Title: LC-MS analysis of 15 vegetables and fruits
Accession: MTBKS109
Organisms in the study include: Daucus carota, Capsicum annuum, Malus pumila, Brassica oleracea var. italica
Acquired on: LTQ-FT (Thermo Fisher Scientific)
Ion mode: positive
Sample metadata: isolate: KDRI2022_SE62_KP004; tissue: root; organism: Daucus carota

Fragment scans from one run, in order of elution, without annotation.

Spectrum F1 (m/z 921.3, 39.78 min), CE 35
287.0  100
288.1  60
289.2  13
903.3  1

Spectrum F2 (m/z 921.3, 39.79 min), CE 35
288.1  100
467.1  69
287.0  65
290.0  38
289.1  37
790.1  30
449.2  21
480.4  21
856.8  17
422.1  17
906.1  17
902.3  17
772.1  16
459.2  14
905.4  13
773.0  10
291.2  8
628.3  8
679.4  7
712.2  6
785.3  6
611.1  6
822.2  6
629.2  5
451.3  4
281.0  4
585.3  3
877.3  3

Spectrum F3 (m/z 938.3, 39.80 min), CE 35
710.5  100
758.0  75
926.4  72
857.0  62
872.6  46
922.2  40
791.4  34
700.2  27
903.4  19
894.3  19
809.3  15
509.5  15
343.1  14
801.7  14
555.1  12
645.4  9
738.6  8
774.5  5
692.5  4

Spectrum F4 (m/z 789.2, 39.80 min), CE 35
771.1  100
626.8  43
287.1  39
753.1  32
735.1  17
591.0  16
287.9  14
609.0  13
338.9  13
433.2  12
451.1  11
724.0  10
475.2  10
465.2  9
495.1  7
457.3  7
379.1  7
301.1  6
716.9  6
449.1  6
259.1  6
488.8  5
632.9  5
397.1  5
235.0  5
289.1  5
559.1  5
434.2  4
650.8  4
602.9  4
555.1  4
331.1  4
464.2  4
756.9  4
771.8  4
699.2  4

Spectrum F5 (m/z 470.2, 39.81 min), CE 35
308.0  100
179.1  4
427.1  2
406.7  2
425.4  1
163.0  1
389.0  1

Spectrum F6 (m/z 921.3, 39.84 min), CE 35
287.0  100
288.1  47
289.1  10
788.2  1
625.8  1
582.4  1
789.1  1

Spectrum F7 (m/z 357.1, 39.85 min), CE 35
339.1  100
177.0  59
195.1  23
163.1  22
338.3  12
164.0  10
165.0  10
145.0  8
320.8  5
203.0  5
297.1  4
321.4  4
327.3  4
285.2  3
301.2  3
124.9  3
296.0  2
340.2  2
118.9  2
310.8  2
341.3  2
233.1  2
154.8  2
329.3  2
283.1  2
150.5  1
227.8  1
211.0  1
280.2  1
330.4  1
167.1  1
284.1  1
112.1  1
156.8  1
278.2  1
235.0  1

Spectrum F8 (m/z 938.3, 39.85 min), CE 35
872.8  100
438.4  88
700.4  78
771.3  70
791.4  67
769.2  64
484.2  55
929.9  45
737.5  36
887.2  35
378.9  35
538.8  31
904.6  30
808.2  29
928.9  27
377.8  22
511.1  19
688.1  18
483.2  14
481.2  14
920.6  13
663.6  11

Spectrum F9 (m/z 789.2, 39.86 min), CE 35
771.2  100
495.2  40
287.2  34
627.0  28
753.0  26
608.9  22
770.5  20
288.2  18
717.1  17
313.0  15
591.0  15
457.1  14
451.1  12
433.0  11
465.1  10
650.5  9
485.3  9
493.0  9
633.2  8
353.1  8
459.1  8
734.7  8
602.9  8
473.1  8
735.4  7
289.1  7
331.3  7
297.1  7
513.1  7
439.1  7
325.3  6
656.9  6
259.1  6
663.9  6
447.0  6
405.3  6

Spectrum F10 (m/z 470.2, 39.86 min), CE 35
308.2  100
179.1  3
452.3  2
453.3  1
426.4  1
425.1  1

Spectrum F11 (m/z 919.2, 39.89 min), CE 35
287.0  100

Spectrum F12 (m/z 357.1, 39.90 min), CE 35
338.9  100
177.0  70
195.1  23
162.9  14
164.0  7
165.0  6
338.2  5
348.0  4
233.0  4
320.9  4
316.2  3
203.0  2
312.0  2
301.0  2
144.9  2
285.4  2
311.3  2
211.2  2
146.9  2
313.1  1
325.0  1
189.1  1
231.2  1
212.9  1
293.2  1
303.9  1
264.0  1
283.3  1
341.2  1
356.9  1

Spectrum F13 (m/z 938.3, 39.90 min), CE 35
735.9  100
629.3  87
819.9  82
609.7  72
481.1  55
743.1  42
556.3  40
880.4  40
807.6  40
921.1  37
572.1  29
710.7  27
482.1  27
467.3  25
606.6  23
305.3  18
330.3  18
902.3  16
920.2  13
451.1  12

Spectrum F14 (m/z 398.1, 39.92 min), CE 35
237.0  100
177.0  79
195.0  77
380.4  31
363.1  13
379.2  10
221.0  5
145.0  4
163.0  3
381.2  3
344.4  2
333.9  2
351.0  2
354.7  1
222.0  1
219.9  1
352.0  1
361.8  1
253.3  1
164.0  1
251.0  1

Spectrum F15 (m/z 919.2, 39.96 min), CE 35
287.0  100

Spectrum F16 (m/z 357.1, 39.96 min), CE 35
339.0  100
177.0  97
195.0  19
338.1  18
163.0  10
164.3  8
287.1  8
320.6  7
311.1  4
165.1  3
340.1  3
348.7  3
177.8  3
242.2  3
329.6  2
275.4  2
325.1  2
217.2  2
145.0  2
342.1  2
215.2  2
309.6  2
204.1  2
296.6  2
253.3  2
330.9  1
149.2  1
304.3  1
191.1  1
348.1  1
237.0  1
167.1  1
106.9  1
328.4  1
154.0  1
128.4  1

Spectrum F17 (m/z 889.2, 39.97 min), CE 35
287.0  100
581.3  1

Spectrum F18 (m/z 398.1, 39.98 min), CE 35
237.1  100
194.9  52
177.0  49
380.4  27
363.2  6
379.4  5
221.1  5
378.2  3
144.9  2
362.4  2
389.2  2
352.2  2
220.0  1
388.5  1
222.2  1
164.1  1

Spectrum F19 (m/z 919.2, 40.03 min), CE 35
287.0  100

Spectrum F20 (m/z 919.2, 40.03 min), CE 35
287.1  100
288.1  15
624.9  1

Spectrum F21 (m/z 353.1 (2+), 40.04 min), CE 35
344.2  100
600.2  33
335.2  28
582.2  10
453.3  9
471.2  7
274.5  6
326.2  6
264.1  6
576.2  3
548.4  2
129.9  2
279.5  2
265.7  2
283.7  2
564.3  2
435.2  1
219.6  1

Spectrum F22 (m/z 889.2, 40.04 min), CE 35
287.0  100
581.2  1

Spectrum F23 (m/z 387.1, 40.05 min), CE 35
207.0  100
369.3  80
368.6  79
378.4  68
357.1  48
370.1  30
367.4  22
354.8  21
297.1  18
261.1  16
314.1  16
371.5  14
224.9  13
163.0  12
342.3  12
267.4  12
341.0  11
308.2  11
217.2  11
344.3  10
235.3  9
338.0  9
350.0  9
129.9  9
351.1  8
301.4  7
359.2  7
315.2  7
343.1  7
355.9  7
206.1  7
191.1  7
339.1  6
284.9  6
120.1  6
309.0  5

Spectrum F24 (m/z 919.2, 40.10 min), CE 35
287.0  100
288.1  14

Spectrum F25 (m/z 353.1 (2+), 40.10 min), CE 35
344.1  100
335.2  34
600.2  28
582.3  10
453.2  9
471.4  8
274.7  7
599.2  5
279.6  4
326.2  4
264.2  4
507.4  3
129.9  3
312.7  3
315.5  3
576.3  2
525.3  2
345.3  2
452.2  2
336.3  2
398.2  2
299.6  1
435.3  1
265.4  1
308.3  1
219.7  1
283.4  1
436.4  1
548.5  1
581.0  1
558.2  1

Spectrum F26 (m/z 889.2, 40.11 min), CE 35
287.0  100
581.0  1

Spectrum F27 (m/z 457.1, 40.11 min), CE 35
413.2  100
209.0  67
439.3  30
438.6  9
421.0  8
411.1  6
328.2  6
289.0  6
295.2  5
382.2  4
403.1  4
371.1  3
436.7  3
414.7  2
395.2  2
148.8  2
447.8  2
385.5  2
354.7  2
339.6  2
247.1  2
287.0  2
360.3  2
245.2  1
228.9  1
377.6  1
325.2  1
297.2  1
224.1  1
346.3  1
300.1  1

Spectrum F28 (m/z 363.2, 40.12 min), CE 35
177.0  100
345.1  61
168.9  49
327.1  35
299.1  25
183.0  13
145.0  12
301.0  7
283.1  5
273.0  5
200.9  5
122.9  5
309.0  4
317.1  4
319.0  3
207.1  2
141.0  2
116.9  2
149.9  2
164.9  2
194.1  2
231.0  2
255.0  2
282.3  2
205.0  1
195.1  1
139.1  1
353.6  1
256.9  1
167.0  1
223.3  1
175.0  1
303.2  1
161.0  1
136.9  1

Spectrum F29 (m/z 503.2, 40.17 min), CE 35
195.1  100
357.1  81
177.0  10
341.0  8
210.0  8
305.1  6
149.0  4
209.0  4
457.0  3
485.3  3
457.9  2
382.3  2
236.9  2
309.0  2
421.8  2
167.0  2
467.1  2
272.8  1
311.0  1
399.0  1
187.0  1
287.0  1
418.1  1
459.3  1
422.4  1
492.1  1
441.2  1

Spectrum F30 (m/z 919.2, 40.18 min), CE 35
287.0  100
288.0  15
581.1  1

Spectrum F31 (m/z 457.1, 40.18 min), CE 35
209.1  100
413.2  72
439.4  19
421.0  14
438.7  10
370.9  8
328.2  7
411.1  6
417.9  5
393.1  5
289.1  5
271.1  4
277.3  4
305.1  3
314.1  3
399.0  3
177.3  3
377.2  2
382.2  2
216.2  2
394.9  2
287.0  2
135.0  2
322.0  2
337.4  2
355.2  2
324.0  2
322.9  1
297.0  1
381.5  1
239.4  1
357.1  1
273.2  1
440.3  1
229.4  1

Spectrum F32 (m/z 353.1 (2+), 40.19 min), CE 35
344.0  100
335.2  31
344.7  26
600.2  18
326.2  9
471.3  9
129.9  8
453.2  7
334.6  6
581.4  5
576.3  4
264.3  4
582.3  4
312.1  3
398.2  3
598.3  3
279.5  3
272.0  3
558.3  2
312.8  2
557.1  2
321.2  2
469.0  2
325.1  2
307.3  2
315.2  2
290.3  2
414.4  2
380.2  2
575.3  2
311.3  2
273.0  2
274.4  2
338.2  2
630.1  2
322.2  2

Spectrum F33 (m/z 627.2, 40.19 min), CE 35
303.0  100
465.1  28
447.1  3
345.1  1
369.1  1
429.0  1

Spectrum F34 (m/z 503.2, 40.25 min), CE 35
195.1  100
357.0  89
177.0  11
341.1  4
305.1  4
148.9  3
308.9  3
237.0  2
467.1  2
272.8  1
167.0  1

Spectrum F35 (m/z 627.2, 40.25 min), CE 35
303.1  100
465.0  28
447.1  3
369.2  2
429.1  1
345.2  1

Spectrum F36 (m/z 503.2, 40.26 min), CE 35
358.0  100
195.0  91
196.0  68
357.0  43
459.2  20
177.0  11
178.0  6
342.2  6
341.1  4
306.1  4
486.1  4
149.0  3
309.0  3
309.9  3
150.1  3
468.4  3
371.1  2
467.6  2
304.9  2
273.0  2
265.1  1

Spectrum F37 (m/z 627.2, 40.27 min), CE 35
304.1  100
303.1  63
466.1  61
465.0  28
610.3  11
448.2  8
369.9  5
447.1  4
346.1  3
412.1  3
399.6  3
429.2  2
511.2  2
430.1  2
567.9  2
327.4  2
584.2  2
413.5  1
594.9  1
200.7  1
229.0  1
328.2  1
480.5  1
400.3  1

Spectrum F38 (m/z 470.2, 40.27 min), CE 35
308.1  100
162.9  8
179.0  6
341.1  1
233.1  1
161.9  1

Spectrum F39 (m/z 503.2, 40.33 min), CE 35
195.0  100
357.0  84
177.0  11
340.8  5
149.0  4
305.0  2
273.0  2
467.0  2
167.1  2
308.6  1
255.0  1
237.0  1
309.3  1

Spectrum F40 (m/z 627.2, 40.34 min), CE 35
303.0  100
465.2  25
447.2  4
464.5  3
369.2  2
429.2  1
345.2  1
